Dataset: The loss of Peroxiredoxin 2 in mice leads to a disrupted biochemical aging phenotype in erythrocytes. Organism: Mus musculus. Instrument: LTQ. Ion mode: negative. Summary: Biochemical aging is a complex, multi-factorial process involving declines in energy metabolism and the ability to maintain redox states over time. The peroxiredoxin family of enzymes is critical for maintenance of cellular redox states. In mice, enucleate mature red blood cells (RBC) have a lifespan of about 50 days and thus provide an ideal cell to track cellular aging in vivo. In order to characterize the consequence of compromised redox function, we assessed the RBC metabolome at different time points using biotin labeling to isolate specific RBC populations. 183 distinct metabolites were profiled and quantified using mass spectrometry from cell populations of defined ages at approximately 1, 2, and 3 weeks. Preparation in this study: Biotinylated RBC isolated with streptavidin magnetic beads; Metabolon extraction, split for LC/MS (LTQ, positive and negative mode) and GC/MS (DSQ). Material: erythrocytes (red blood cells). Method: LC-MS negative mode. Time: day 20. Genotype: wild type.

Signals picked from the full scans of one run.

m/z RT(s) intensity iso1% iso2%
364.9 33 1.4e4 17 -
530.8 33 3.2e4 9 3
265.0 33 3.4e5 4 -
339.0 33 1.1e5 5 -
132.1 33 8.0e4 - -
167.1 34 2.7e4 - -
450.8 34 2.3e4 - -
370.9 34 1.4e4 12 -
352.9 34 1.3e4 - -
185.0 35 1.4e5 5 -
362.8 36 2.5e4 - -
283.0 36 2.5e4 - -
354.1 36 1.9e4 - -
259.0 36 1.1e5 9 4
169.0 36 7.8e4 - -
326.9 36 1.9e4 - -
380.8 36 1.8e4 - -
195.0 36 3.1e5 - -
292.8 36 1.4e5 - -
390.6 36 1.2e5 - -
488.5 36 6.5e4 - -
454.7 36 5.1e4 - -
356.9 36 4.9e4 - -
229.0 36 3.2e4 - -
552.5 36 2.6e4 - -
586.4 36 2.6e4 - -
171.1 36 2.3e4 16 -
364.8 36 2.2e4 - -
267.0 36 2.0e4 12 -
284.9 36 2.0e4 9 9
424.7 36 1.8e4 - -
130.1 36 1.6e4 - -
143.0 37 6.1e4 - -
506.1 37 2.7e4 13 -
146.1 38 3.5e4 - -
708.7 38 3.5e4 36 12
207.0 38 2.5e4 17 -
565.1 38 1.9e4 - -
133.0 39 2.4e5 - -
135.0 39 8.7e4 - -
611.1 39 8.6e4 32 -
294.8 39 1.4e4 - -
195.9 39 9.3e4 20 -
462.5 39 6.1e4 38 -
197.9 39 4.2e4 - -
517.3 39 3.8e4 - -
141.0 39 3.7e4 - -
356.4 39 1.8e4 - -
182.0 39 1.8e4 - -
291.1 39 1.3e4 - -
193.7 39 7.6e4 - -
461.9 39 5.7e4 - -
515.2 39 5.5e4 - -
459.8 39 3.5e4 - -
464.4 39 3.3e4 - -
513.4 39 3.2e4 - -
159.0 39 2.7e4 - -
460.6 39 2.4e4 - -
519.3 39 2.3e4 - -
329.1 39 2.1e4 - -
328.0 39 1.7e4 - -
99.2 40 2.2e5 4 -
201.0 40 3.0e4 - -
198.9 40 2.7e4 - -
119.1 40 1.7e5 - -
202.8 40 6.5e4 - -
215.0 40 4.0e4 - -
398.5 40 3.9e4 - -
394.1 40 2.8e4 - -
252.6 40 2.8e4 - -
414.6 40 2.6e4 - -
234.8 40 2.4e4 - -
217.0 40 2.2e4 - -
111.0 40 2.1e4 - -
177.0 40 2.0e4 - -
109.1 40 1.9e4 - -
546.4 40 1.8e4 - -
633.3 40 1.7e4 - -
570.0 40 1.5e4 - -
310.6 40 1.4e4 - -
211.0 40 1.4e4 - -
305.2 41 1.6e5 23 -
218.9 41 5.6e4 - -
121.0 41 5.6e4 - -
125.1 41 5.4e4 - -
456.5 41 4.9e4 38 -
634.3 41 4.1e4 - -
137.0 41 3.9e4 - -
432.8 41 3.8e4 - -
518.4 41 3.7e4 - -
282.8 41 3.6e4 - -
412.5 41 3.4e4 - -
472.0 41 3.4e4 - -
550.3 41 3.3e4 - -
649.2 41 3.2e4 - -
430.4 41 3.2e4 - -
480.5 41 3.1e4 51 -
486.4 41 3.0e4 - -
302.8 41 3.0e4 - -
346.9 41 2.9e4 - -
513.0 41 2.8e4 54 -
324.6 41 2.7e4 - -
424.5 41 2.7e4 - -
416.7 41 2.6e4 - -
400.7 41 2.5e4 - -
467.5 41 2.5e4 - -
220.9 41 2.5e4 - -
340.6 41 2.5e4 - -
419.6 41 2.4e4 - -
476.6 41 2.3e4 - -
404.6 41 2.3e4 39 -
204.9 41 2.2e4 - -
554.6 41 2.1e4 - -
506.0 41 2.1e4 - -
506.7 41 2.1e4 - -
511.4 41 2.1e4 - -
671.2 41 2.1e4 - -
599.5 41 2.1e4 - -
567.5 41 2.0e4 - -
490.7 41 2.0e4 - -
552.5 41 2.0e4 - -
458.6 41 2.0e4 - -
618.7 41 1.9e4 - -
127.1 41 1.9e4 - -
582.0 41 1.9e4 - -
425.6 41 1.8e4 - -
522.1 41 1.8e4 - -
644.6 41 1.7e4 - -
240.9 41 1.7e4 - -
500.9 41 1.6e4 - -
320.7 41 1.6e4 - -
390.6 41 1.6e4 - -
657.3 41 1.5e4 - -
330.7 41 1.5e4 - -
706.7 41 1.5e4 - -
406.7 41 1.5e4 - -
236.8 41 1.4e4 - -
580.5 41 1.4e4 - -
776.6 41 1.4e4 - -
409.6 41 1.4e4 - -
225.1 41 1.4e4 - -
623.8 41 1.4e4 - -
402.7 41 1.4e4 - -
404.0 41 1.4e4 - -
508.6 41 1.3e4 - -
641.2 41 1.3e4 - -
145.0 41 5.4e5 - -
244.8 41 2.3e5 8 11
228.8 41 2.1e5 - -
328.6 41 1.0e5 - -
266.8 41 9.7e4 - -
366.6 41 8.5e4 - -
350.7 41 7.9e4 14 19
344.7 41 7.8e4 - -
260.8 41 7.2e4 8 27
450.5 41 6.9e4 31 -
434.5 41 6.6e4 19 -
250.7 41 5.7e4 - -
472.6 41 4.7e4 38 -
466.5 41 4.5e4 - -
488.5 41 4.2e4 - -
334.6 41 4.0e4 - -
382.6 41 3.8e4 20 -
129.1 41 3.5e4 - -
556.6 41 3.4e4 - -
173.0 41 3.2e4 - -
388.9 41 3.2e4 - -
482.5 41 3.0e4 46 -
312.7 41 2.8e4 - -
632.6 41 2.8e4 - -
350.1 41 2.8e4 - -
613.4 41 2.7e4 58 -
442.6 41 2.7e4 - -
344.0 41 2.7e4 - -
448.9 41 2.7e4 48 -
474.5 41 2.6e4 - -
440.7 41 2.6e4 39 -
572.4 41 2.4e4 - -
516.6 41 2.4e4 - -
470.6 41 2.4e4 - -
444.7 41 2.3e4 - -
654.8 41 2.3e4 - -
524.6 41 2.3e4 - -
492.7 41 2.2e4 - -
509.1 41 2.2e4 40 -
504.6 41 2.2e4 - -
496.6 41 2.1e4 - -
570.9 41 2.1e4 - -
272.9 41 2.1e4 - -
521.6 41 2.1e4 - -
312.0 41 2.0e4 - -
384.8 41 1.9e4 - -
630.3 41 1.9e4 - -
672.2 41 1.9e4 64 -
596.7 41 1.9e4 - -
629.4 41 1.9e4 - -
581.1 41 1.9e4 - -
547.3 41 1.9e4 - -
588.3 41 1.8e4 - -
663.5 41 1.8e4 - -
